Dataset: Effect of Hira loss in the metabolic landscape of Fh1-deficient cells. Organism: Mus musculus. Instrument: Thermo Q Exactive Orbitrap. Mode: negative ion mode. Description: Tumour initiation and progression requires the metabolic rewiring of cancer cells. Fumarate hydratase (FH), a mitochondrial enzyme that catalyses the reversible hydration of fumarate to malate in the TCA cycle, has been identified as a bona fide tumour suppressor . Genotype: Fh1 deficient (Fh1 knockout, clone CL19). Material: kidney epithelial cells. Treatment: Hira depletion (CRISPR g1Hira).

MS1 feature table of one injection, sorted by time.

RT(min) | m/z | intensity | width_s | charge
16.61 | 156.943 | 1.1e5 | 7 | -
16.61 | 310.878 | 7.8e4 | 3 | -
16.63 | 264.909 | 7.0e5 | 10 | -
16.63 | 150.963 | 4.0e5 | 3 | -
16.63 | 206.047 | 3.1e5 | 12 | -
16.63 | 105.936 | 2.5e5 | 277 | -
16.63 | 135.045 | 2.2e5 | 283 | -
16.63 | 266.930 | 1.5e5 | 7 | -
16.63 | 198.937 | 1.2e5 | 5 | -
16.65 | 224.916 | 9.4e5 | 7 | -
16.65 | 102.990 | 3.1e5 | 6 | -
16.65 | 123.057 | 1.9e5 | 195 | -
16.66 | 370.874 | 5.7e5 | 16 | -
16.66 | 162.953 | 5.2e5 | 6 | -
16.66 | 436.846 | 4.8e5 | 16 | -
16.66 | 330.881 | 4.4e5 | 8 | -
16.66 | 396.862 | 3.9e5 | 6 | -
16.66 | 458.828 | 2.7e5 | 13 | -
16.66 | 564.792 | 2.3e5 | 6 | -
16.66 | 244.964 | 2.0e5 | 11 | -
16.68 | 79.864 | 2.6e5 | 8 | -
16.68 | 304.902 | 2.5e5 | 9 | -
16.68 | 449.846 | 2.3e5 | 11 | -
16.70 | 162.953 | 9.4e5 | 15 | -
16.70 | 167.961 | 8.4e5 | 22 | -
16.70 | 180.927 | 5.5e5 | 9 | -
16.70 | 845.726 | 2.7e5 | 9 | -
16.70 | 180.971 | 1.7e5 | 18 | -
16.70 | 70.312 | 1.3e5 | 7 | -
16.72 | 440.887 | 8.5e5 | 16 | -
16.72 | 568.834 | 8.4e5 | 16 | -
16.72 | 376.866 | 7.1e5 | 9 | -
16.72 | 91.639 | 6.3e5 | 8 | -
16.72 | 860.047 | 5.5e5 | 6 | -
16.72 | 82.974 | 5.2e5 | 11 | -
16.72 | 250.940 | 5.0e5 | 6 | -
16.72 | 608.791 | 3.5e5 | 9 | -
16.72 | 352.863 | 3.4e5 | 8 | -
16.72 | 800.772 | 2.9e5 | 10 | -
16.72 | 126.710 | 2.7e5 | 11 | -
